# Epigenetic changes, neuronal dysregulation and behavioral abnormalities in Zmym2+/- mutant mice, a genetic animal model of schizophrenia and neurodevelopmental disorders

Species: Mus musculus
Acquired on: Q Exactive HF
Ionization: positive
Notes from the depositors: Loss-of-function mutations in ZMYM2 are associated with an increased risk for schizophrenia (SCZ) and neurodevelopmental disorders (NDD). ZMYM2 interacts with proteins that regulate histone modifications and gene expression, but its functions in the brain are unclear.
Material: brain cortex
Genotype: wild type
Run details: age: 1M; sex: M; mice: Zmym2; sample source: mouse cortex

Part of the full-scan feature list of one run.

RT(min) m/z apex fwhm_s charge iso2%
1.95 226.180 1.5e8 4 1 1
1.95 228.196 8.5e7 4 1 1
1.95 244.191 5.3e7 4 1 1
1.95 208.170 2.7e7 4 1 1
1.95 198.185 1.9e7 4 1 -
1.95 209.154 1.7e7 4 1 1
1.95 191.143 9.7e6 2 1 1
1.95 163.148 3.5e6 3 1 -
1.95 173.133 8.1e6 4 1 1
1.95 209.178 6.4e6 4 1 2
1.95 254.211 3.8e6 6 - -
1.97 191.143 8.1e6 2 - -
1.97 124.087 7.0e6 3 - -
1.97 310.310 5.0e6 3 1 2
1.97 370.259 4.9e6 3 1 -
1.98 198.149 4.7e6 3 1 -
1.99 124.087 7.4e6 1 - -
1.99 200.165 5.1e6 3 1 -
2.00 354.336 6.6e6 3 1 3
2.01 124.087 7.1e6 1 - -
2.02 352.321 1.6e7 3 1 3
2.02 760.629 3.6e6 2 1 12
2.02 170.118 1.6e7 2 1 -
2.02 172.133 2.1e7 2 1 -
2.02 188.128 7.6e6 2 1 -
2.02 313.274 6.2e6 3 1 -
2.02 774.608 5.8e6 2 1 10
2.02 537.536 4.7e6 2 1 8
2.02 339.289 3.9e6 3 1 -
2.02 153.091 3.6e6 2 1 -
2.02 155.107 3.4e6 1 1 -
2.03 336.326 7.8e6 2 1 -
2.04 229.199 8.5e6 3 1 -
2.04 232.191 5.6e6 3 1 -
2.04 214.180 4.8e6 3 1 -
2.06 214.090 1.1e7 8 - -
2.17 124.087 6.1e6 1 - -
2.17 244.191 3.6e6 3 - -
2.21 226.180 6.4e6 2 - -
2.21 244.191 4.0e6 2 - -
2.23 124.087 7.5e6 1 - -
2.24 124.087 8.7e6 2 - -
2.25 228.196 9.9e6 2 - -
2.25 244.191 4.3e6 2 - -
2.25 564.535 3.1e6 7 1 -
2.26 226.180 7.3e6 2 - -
2.28 244.191 3.9e6 4 - -
2.28 228.196 8.8e6 4 - -
2.28 226.180 7.4e6 4 - -
2.32 124.087 1.0e7 4 - -
2.34 124.087 1.1e7 2 - -
2.41 124.087 1.2e7 4 - -
2.45 124.087 1.2e7 6 - -
2.46 244.191 3.4e7 1 - -
2.46 232.191 4.0e6 1 1 -
2.46 228.196 9.4e7 2 1 1
2.46 214.180 9.6e6 2 1 1
2.47 244.191 3.8e7 2 1 1
2.47 226.180 3.0e7 2 1 3
2.47 229.199 1.1e7 1 1 -
2.47 198.185 3.6e6 9 - -
2.49 212.165 3.1e6 3 1 -
2.52 124.087 8.9e6 3 - -
2.56 172.133 4.7e6 1 - -
2.57 124.087 8.1e6 1 - -
2.60 172.133 7.4e6 3 1 -
2.61 124.087 7.6e6 1 - -
2.64 124.087 8.0e6 4 - -
2.78 124.087 8.0e6 1 - -
2.83 124.087 7.9e6 2 - -
2.95 220.118 7.9e6 10 1 -
2.98 220.118 1.3e7 2 1 -
2.99 124.087 8.0e6 1 - -
3.01 220.118 1.8e7 2 - -
3.04 124.087 8.6e6 7 - -
3.04 220.118 2.3e7 2 1 -
3.07 220.118 2.5e7 1 1 -
3.07 124.087 8.6e6 3 - -
3.10 124.087 8.8e6 2 - -
3.15 220.118 2.7e7 2 - -
3.15 214.090 7.0e6 61 - -
3.21 124.087 8.1e6 1 - -
3.22 220.118 2.7e7 4 - -
3.23 124.087 8.8e6 2 - -
3.23 113.035 3.8e6 3 - -
3.25 220.118 2.7e7 2 - -
3.29 113.035 4.6e6 1 - -
3.31 124.087 8.7e6 3 - -
3.31 113.035 4.6e6 1 - -
3.35 124.087 9.1e6 2 1 -
3.35 113.035 5.7e6 3 1 -
3.38 113.035 5.7e6 2 - -
3.40 124.087 8.9e6 3 - -
3.42 124.087 8.6e6 3 - -
3.42 113.035 4.0e6 3 - -
3.48 124.087 8.4e6 2 - -
3.51 124.087 8.1e6 1 - -
3.53 124.087 8.8e6 2 1 -
3.56 223.154 4.9e6 20 - -
3.57 124.087 8.1e6 2 - -
